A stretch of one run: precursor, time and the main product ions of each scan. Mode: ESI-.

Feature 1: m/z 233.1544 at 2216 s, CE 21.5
233.154|100 / 201.940|37 / 200.939|33 / 138.999|22 / 188.941|10 / 157.884|10 / 112.984|9 / 159.893|8 / 158.893|6 / 158.883|4

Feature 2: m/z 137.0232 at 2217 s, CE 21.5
93.033|100 / 137.023|95 / 93.044|88 / 119.920|19

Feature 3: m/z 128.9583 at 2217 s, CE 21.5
71.039|100 / 71.035|67 / 85.028|33 / 68.907|28 / 52.997|25

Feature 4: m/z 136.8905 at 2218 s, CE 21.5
136.891|100 / 93.033|16 / 93.044|12 / 55.988|3

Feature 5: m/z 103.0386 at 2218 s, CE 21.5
57.033|100 / 59.049|23 / 103.039|19

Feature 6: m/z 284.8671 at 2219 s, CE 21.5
252.877|100 / 112.984|22 / 158.889|7 / 284.867|4

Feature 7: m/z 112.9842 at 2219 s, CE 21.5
68.994|100 / 112.984|10

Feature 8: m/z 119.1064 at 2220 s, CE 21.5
100.924|100 / 61.987|62 / 101.922|44 / 50.971|23

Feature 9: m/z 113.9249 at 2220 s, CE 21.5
68.994|100 / 69.998|90 / 113.925|20 / 59.049|5 / 97.930|3

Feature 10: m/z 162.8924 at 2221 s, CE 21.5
162.892|100 / 118.991|7 / 119.049|5 / 68.975|2 / 69.096|2 / 50.975|2

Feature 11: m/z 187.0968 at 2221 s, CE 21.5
187.097|100 / 125.096|49 / 159.892|43 / 158.892|43 / 143.898|34 / 142.897|28 / 115.920|8 / 99.924|7 / 70.099|4

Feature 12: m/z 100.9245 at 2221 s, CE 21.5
100.924|100 / 70.928|10 / 70.932|10

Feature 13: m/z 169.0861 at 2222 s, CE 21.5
125.096|100 / 70.056|45 / 169.086|33 / 83.049|6 / 71.049|6 / 76.942|5 / 53.011|5

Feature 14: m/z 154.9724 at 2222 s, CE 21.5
112.984|100 / 60.986|26 / 68.994|17 / 58.990|11

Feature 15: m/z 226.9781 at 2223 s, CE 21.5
112.984|100 / 68.994|7

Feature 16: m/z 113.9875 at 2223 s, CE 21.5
68.994|100 / 69.998|83 / 113.988|19 / 59.049|6 / 71.032|5

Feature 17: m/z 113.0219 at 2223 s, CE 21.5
68.994|100

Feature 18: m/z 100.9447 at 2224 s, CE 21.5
100.945|100 / 61.890|2 / 79.048|2

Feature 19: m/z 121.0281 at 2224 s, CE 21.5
121.028|100 / 71.038|14 / 71.041|6 / 71.032|3

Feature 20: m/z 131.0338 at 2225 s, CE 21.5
113.925|100 / 87.044|92 / 99.924|59 / 131.033|39 / 85.064|29 / 78.882|25 / 118.044|21

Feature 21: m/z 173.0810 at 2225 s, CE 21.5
173.081|100 / 111.080|55 / 71.039|26 / 112.984|17 / 76.957|16 / 78.953|9 / 71.033|9 / 129.878|9 / 71.042|8 / 78.017|6

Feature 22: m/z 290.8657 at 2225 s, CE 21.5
258.876|100 / 164.888|10 / 290.866|5

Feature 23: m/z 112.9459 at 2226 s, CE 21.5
68.994|100

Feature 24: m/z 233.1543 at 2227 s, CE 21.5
233.154|100 / 201.940|37 / 200.939|35 / 138.999|29 / 112.984|9 / 71.039|9 / 188.942|9 / 157.884|8 / 159.893|8 / 158.894|4

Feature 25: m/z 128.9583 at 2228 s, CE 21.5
71.038|100 / 85.028|71 / 71.042|44 / 61.987|29

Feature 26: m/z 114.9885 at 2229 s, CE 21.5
68.994|100 / 99.924|61 / 114.989|11 / 97.930|9 / 69.997|4

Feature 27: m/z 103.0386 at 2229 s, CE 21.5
57.033|100 / 59.049|25 / 103.039|21 / 59.012|8

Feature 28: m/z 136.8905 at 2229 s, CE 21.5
136.891|100 / 93.033|16 / 93.044|15

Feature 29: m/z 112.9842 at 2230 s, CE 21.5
68.994|100 / 112.984|10

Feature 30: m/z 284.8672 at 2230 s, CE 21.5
252.877|100 / 112.984|21 / 158.889|14 / 284.867|4

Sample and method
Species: Solanum lycopersicum
Mass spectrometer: Thermo Q Exactive Plus Orbitrap
Material: roots
Treatment: control (no waterlogging)
Strain: Moneymaker
Method: C30 reversed phase, negative mode
Extract: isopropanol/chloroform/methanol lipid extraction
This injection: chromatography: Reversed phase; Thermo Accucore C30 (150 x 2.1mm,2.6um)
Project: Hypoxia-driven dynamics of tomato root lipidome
